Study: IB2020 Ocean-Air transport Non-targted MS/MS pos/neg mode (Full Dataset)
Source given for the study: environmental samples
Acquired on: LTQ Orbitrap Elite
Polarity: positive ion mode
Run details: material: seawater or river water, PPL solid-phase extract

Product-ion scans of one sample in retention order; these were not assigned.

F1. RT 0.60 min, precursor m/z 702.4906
80.9474 45
82.9445 17
138.9060 5
196.8645 15
198.8617 20
232.8285 7
234.8254 16
236.8224 6
252.8360 7
254.8221 18
256.8200 32
258.8172 14
290.7872 28
292.7841 100
294.7812 74
296.7786 12
348.7451 8
350.7423 31
352.7397 35
354.7360 8
408.7008 5
410.6973 7

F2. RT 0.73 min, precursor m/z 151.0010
100.0239 13
103.0235 3
105.0029 8
110.0083 3
118.0345 7
128.0189 100
133.0342 30
146.0295 23
151.0004 31

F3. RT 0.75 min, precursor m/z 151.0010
100.0238 13
103.0235 3
105.0028 8
110.0080 4
118.0344 7
128.0188 100
133.0341 30
146.0293 21
151.0002 28

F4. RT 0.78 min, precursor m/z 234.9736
80.9473 7
111.0532 7
115.0361 5
151.0387 22
155.0161 100
173.0269 9
175.0743 3
178.9568 5
188.9597 5
204.9605 4
222.9725 4
234.9736 73

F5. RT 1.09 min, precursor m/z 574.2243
86.0959 5
164.0712 4
196.0973 4
200.0920 4
206.1382 6
210.0750 6
221.0916 6
222.0759 65
224.0914 100
238.1075 30
242.1020 10
333.1289 61
357.1087 4
415.1332 7
416.1443 4
428.1446 4
442.1619 3
448.1696 4
460.1697 11
474.1481 6
506.1748 15
574.2200 4

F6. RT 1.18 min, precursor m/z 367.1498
144.0805 19
156.0806 13
184.0757 7
188.0701 27
202.0858 24
205.0965 11
229.0967 47
230.0807 100
247.1073 54
254.0807 11
258.1118 21
276.1225 17
284.0915 12
314.1018 13
321.1088 10
331.0918 7
331.1296 13
332.1121 41
349.1031 21
349.1401 15
350.1223 25
367.1517 99

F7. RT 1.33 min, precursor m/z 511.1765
131.0334 35
131.0845 24
137.0585 16
165.0130 41
165.0903 35
181.0484 26
189.0498 18
191.0284 24
195.0642 16
199.0597 53
213.0750 17
215.0649 49
217.0706 69
231.0852 22
233.0748 37
243.0857 35
257.0998 16
261.0963 60
269.1017 26
287.1115 100
493.1659 46
511.1695 62

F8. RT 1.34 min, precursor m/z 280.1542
120.0805 1
204.1589 5
206.0827 1
218.0813 1
221.0934 1
234.0733 1
234.1145 1
248.0909 1
262.0687 2
262.1097 2
262.1465 1
262.2006 2
263.0997 1
280.1559 100

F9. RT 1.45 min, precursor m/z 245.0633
70.0650 1
112.0870 1
140.1070 1
187.0572 2
200.1275 1
213.0731 1
230.0894 1
245.0631 100

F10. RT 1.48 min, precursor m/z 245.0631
70.0649 1
112.0865 1
187.0571 2
200.1270 1
245.0628 100

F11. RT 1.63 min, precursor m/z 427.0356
212.0548 2
213.0859 3
241.1176 4
244.0811 4
257.0764 3
269.1125 70
271.1281 28
283.1275 3
285.1078 6
299.1227 11
300.1313 5
427.0350 100

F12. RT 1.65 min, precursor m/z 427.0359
212.0546 2
213.0867 3
241.1176 3
244.0808 4
253.1179 3
257.0760 3
269.1125 72
271.1280 28
283.1286 3
285.1071 5
299.1229 11
300.1305 6
427.0348 100

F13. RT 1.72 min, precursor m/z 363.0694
86.0345 1
142.9384 1
233.9977 1
243.1194 5
274.1077 1
278.1128 1
283.1124 2
299.1000 1
301.1179 1
303.0957 1
304.0927 1
317.1112 2
317.1488 1
319.1311 1
321.1078 1
327.0939 1
335.1246 1
345.1078 3
345.1451 2
363.0688 100

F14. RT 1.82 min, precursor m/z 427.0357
212.0549 3
213.0867 3
241.1177 3
244.0813 4
253.1181 2
257.0765 2
269.1127 72
270.1162 6
271.1283 27
272.1323 2
283.1283 3
285.1075 5
299.1233 11
300.1305 6
427.0352 100

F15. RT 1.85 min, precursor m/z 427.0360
212.0548 3
213.0860 3
241.1171 3
244.0813 3
253.1177 2
257.0763 3
269.1126 68
271.1282 27
283.1283 3
285.1074 5
299.1231 11
300.1306 6
427.0350 100

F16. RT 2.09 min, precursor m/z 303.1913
70.0647 100
86.0959 14
183.1486 60
188.1272 8
190.1068 6
206.1379 48
211.1434 12
216.1224 12
257.0931 7
285.0881 4
285.1194 3
285.1799 28
303.1941 79

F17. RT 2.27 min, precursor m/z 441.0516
223.1075 2
226.0712 4
227.1022 3
241.1177 3
253.1180 3
258.0966 5
267.1330 3
271.0921 5
283.1284 77
284.1319 9
285.1439 35
286.1476 4
297.1438 4
299.1231 7
313.1388 13
314.1457 6
441.0509 100

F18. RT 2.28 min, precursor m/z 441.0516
217.0941 2
223.1072 3
226.0706 3
227.1017 3
241.1174 3
253.1177 3
258.0964 5
267.1328 3
271.0918 4
283.1281 79
284.1313 10
285.1436 35
286.1474 5
297.1434 4
299.1228 6
313.1385 13
314.1452 7
441.0504 100

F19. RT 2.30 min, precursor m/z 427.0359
212.0544 3
213.0868 3
241.1178 3
244.0813 4
253.1189 2
257.0764 3
269.1128 73
271.1283 29
283.1280 3
285.1077 5
299.1232 13
300.1311 6
427.0353 100

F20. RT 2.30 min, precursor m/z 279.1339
86.0595 1
103.0386 1
116.0703 1
120.0804 4
163.0863 5
166.0859 1
177.1019 2
205.0981 1
217.1349 1
219.1150 1
222.1119 2
233.0939 1
233.1303 1
234.1116 1
235.1425 1
247.1075 4
261.0880 2
261.1231 11
261.1588 1
262.1056 1
262.1425 1
279.1348 100

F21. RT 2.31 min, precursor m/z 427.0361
212.0548 3
213.0866 3
241.1179 4
244.0809 4
253.1185 2
257.0765 3
269.1127 72
271.1283 29
283.1285 3
285.1077 5
299.1234 13
300.1304 6
427.0352 100

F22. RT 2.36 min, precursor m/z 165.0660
119.0854 1
123.0436 1
123.0804 1
137.0588 1
137.0701 1
137.0961 1
141.0647 1
147.0439 1
147.0796 1
165.0683 100

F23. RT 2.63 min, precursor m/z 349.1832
331.1281 1
349.1810 100

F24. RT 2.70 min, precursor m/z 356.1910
72.9131 29
108.9062 29
117.0538 65
171.1079 27
193.0594 25
224.0912 100
305.1487 33
315.9780 26

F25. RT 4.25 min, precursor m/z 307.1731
185.1359 100
186.1393 9
307.1724 80

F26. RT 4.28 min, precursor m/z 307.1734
164.0703 4
185.1359 100
186.1394 7
307.1725 88

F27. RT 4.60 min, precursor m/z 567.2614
70.0655 52
82.9988 33
95.0491 50
109.0643 34
123.0807 46
167.0708 57
173.0961 36
177.0907 40
184.0740 55
193.0861 53
205.0864 34
273.1077 53
293.1087 35
316.6613 34
366.0774 32
380.6883 36
481.1845 33
503.1579 33
509.2579 82
517.2294 33
549.2025 100
550.1713 49

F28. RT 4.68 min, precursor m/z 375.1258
374.1952 1
374.2316 13
374.2688 3
375.1249 98
375.1621 100
375.1961 14
375.2332 8

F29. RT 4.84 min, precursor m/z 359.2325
54.0035 4
64.9010 5
80.0362 8
96.8865 5
119.9425 5
122.9900 6
134.0968 5
135.0798 6
160.1125 5
170.9392 5
182.8459 8
186.1898 5
186.9556 5
205.1325 19
221.0240 5
224.8042 5
254.7821 5
288.1769 5
288.8274 5
295.1325 5
349.0008 4
359.2348 100

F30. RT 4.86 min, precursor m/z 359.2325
122.0955 4
133.1009 8
135.0798 9
149.0954 13
161.0954 12
164.1065 10
176.1061 6
178.1222 7
196.1327 9
205.1328 58
223.1447 4
251.1382 5
256.2259 7
341.1078 5
341.2211 5
359.2343 100

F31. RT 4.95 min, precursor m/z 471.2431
83.0488 48
99.0436 100
103.0389 74
107.0853 70
114.1030 63
117.0546 80
139.0752 49
149.0960 82
161.0957 78
185.0955 47
187.1114 68
215.1068 62
226.7496 67
229.1212 49
335.1635 49
351.1620 47
393.1684 60
407.1818 89
411.1809 84
436.2502 47
439.1067 62
453.1929 96

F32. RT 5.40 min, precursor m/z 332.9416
289.8989 4
301.8988 100
302.9017 4

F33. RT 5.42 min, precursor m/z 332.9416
332.1144 6
332.1471 8
332.1775 50
332.2187 80
332.2527 100
333.0693 60
333.1284 66
333.1721 39
333.2110 69
333.2568 24

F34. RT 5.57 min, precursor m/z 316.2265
229.1820 1
302.0417 2
316.2264 100

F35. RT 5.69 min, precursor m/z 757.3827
68.0165 30
86.0955 35
89.0588 33
92.9641 28
93.0689 35
97.8867 30
103.0381 34
135.0796 49
162.9224 28
163.0751 30
193.0481 100
240.2433 32
242.1387 31
291.3590 27
358.7436 39
426.2312 33
470.1942 32
612.3373 30
707.4113 49

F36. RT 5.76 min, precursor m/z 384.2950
366.1702 100

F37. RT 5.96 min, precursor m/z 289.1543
95.0850 3
97.0644 20
108.0440 12
122.0597 35
124.0752 4
138.0910 72
140.1066 29
150.0546 100
151.0585 4
152.0702 18
160.0751 6
164.0702 52
202.0860 4
202.1220 5
230.1170 19
244.0973 5
244.1322 13
247.1467 3
261.1600 7
272.1276 42
273.1310 4
289.1516 66

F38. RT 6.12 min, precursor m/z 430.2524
252.1592 1
290.1327 1
392.2787 5
393.2821 2
394.2850 1
430.2528 100

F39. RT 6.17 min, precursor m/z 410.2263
154.0856 1
164.1068 1
236.1647 1
310.1730 1
331.2054 1
331.7074 1
372.2526 1
410.2263 100

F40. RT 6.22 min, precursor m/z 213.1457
157.1004 1
171.0802 1
171.1163 1
185.0947 1
185.1314 1
213.1449 100

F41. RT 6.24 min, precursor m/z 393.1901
245.1167 5
255.1367 6
259.1305 6
273.1461 7
283.1324 6
287.1251 6
297.1490 7
301.1435 7
315.1245 5
315.1584 10
319.1528 9
329.1742 8
332.9228 9
333.1686 6
347.1890 6
349.1628 6
350.9344 6
357.1663 6
361.1196 10
361.1671 6
375.1799 13
393.1862 100

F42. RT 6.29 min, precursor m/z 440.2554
113.0666 36
163.1644 38
169.9703 36
231.9174 44
257.1352 100
368.1123 38
371.7516 37
431.9939 93

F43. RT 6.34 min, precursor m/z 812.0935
96.0803 8
98.0964 3
127.0379 8
204.1369 5
210.1049 4
240.1151 5
258.1246 48
260.1212 7
302.0737 18
304.0714 10
354.1371 9
372.1477 100
373.1532 3
374.1450 44
411.9796 6
429.9903 5
494.1002 4
538.0475 4
556.0551 5
574.0221 18
592.0350 20
812.0934 21

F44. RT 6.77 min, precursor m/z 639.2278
133.0879 5
152.1064 6
173.0955 11
234.1478 3
303.2053 10
315.2052 6
326.2105 15
413.2784 11
475.2982 4
493.3042 100
494.3104 8
511.3147 17
512.3181 3
557.1781 3

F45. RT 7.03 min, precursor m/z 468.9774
169.0129 7
170.0162 1
174.0672 15
175.0747 6
176.0785 1
186.0156 2
300.9715 1
324.0621 1
326.9507 1
342.0723 1
468.9768 100

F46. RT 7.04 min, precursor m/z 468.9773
169.0128 6
174.0671 12
175.0748 5
176.0784 1
186.0154 2
300.9716 1
324.0618 1
326.9508 1
342.0725 1
468.9766 100

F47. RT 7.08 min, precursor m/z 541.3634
523.3475 3
524.3549 25
525.3570 23
541.3619 100

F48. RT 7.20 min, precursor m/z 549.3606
490.3302 1
549.3605 100

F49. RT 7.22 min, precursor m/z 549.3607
487.3242 1
549.3596 100

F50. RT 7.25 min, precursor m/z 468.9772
169.0126 5
174.0671 12
175.0748 5
176.0784 1
186.0153 2
300.9716 1
324.0629 1
326.9499 1
342.0721 1
438.2621 1
468.9765 100

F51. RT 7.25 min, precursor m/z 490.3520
142.1221 4
156.1015 4
255.2106 11
273.2203 23
362.2677 5
383.2932 21
412.3199 21
430.3303 100
472.3444 18
490.3590 62

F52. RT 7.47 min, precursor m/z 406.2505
370.2722 8
406.2490 100

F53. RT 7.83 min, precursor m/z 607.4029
184.0719 1
455.2512 1
545.3568 1
607.4023 100

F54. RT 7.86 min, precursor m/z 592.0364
96.0804 4
240.1150 4
258.1250 26
260.1214 5
336.1721 3
354.1371 6
372.1483 100
374.1454 39
411.9801 4
429.9908 4
454.0714 7
574.0233 5
592.0350 40

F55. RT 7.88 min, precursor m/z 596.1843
59.0204 6
65.0826 5
67.8925 6
93.9608 6
97.0911 6
117.9316 7
243.0958 6
258.1253 15
258.2056 6
260.1215 14
275.1018 6
288.0811 6
352.8349 9
370.0533 7
372.1470 22
373.1516 23
374.1453 100
375.1472 38
376.1429 36
456.0687 8
577.2988 10

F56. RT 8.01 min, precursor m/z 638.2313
184.0726 100
371.2382 21

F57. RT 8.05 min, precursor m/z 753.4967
753.4947 100

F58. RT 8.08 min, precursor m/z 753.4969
753.4948 100

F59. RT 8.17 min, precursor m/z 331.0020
105.0697 100
133.1008 51
145.1008 63
147.1164 52
159.1165 45
173.1321 67
175.1474 39
183.1166 39
187.1480 36
215.1790 39
229.1940 35
239.1788 92
257.1897 85
285.1836 44
313.1801 40
313.2175 34

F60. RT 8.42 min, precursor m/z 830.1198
346.1849 7
373.2085 4
386.2174 4
466.2784 11
536.3205 100
537.3241 9
538.3344 52
539.3399 4
540.3459 8
574.2979 6
664.2319 5
702.2077 4

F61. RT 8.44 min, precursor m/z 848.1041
52.9718 4
74.9308 4
104.1064 48
120.9873 4
160.0474 4
184.0727 100
265.2551 4
302.2976 4
352.7165 5
627.8612 5
787.4276 5

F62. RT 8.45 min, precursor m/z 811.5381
811.5349 100

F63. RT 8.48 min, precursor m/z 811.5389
811.5359 100
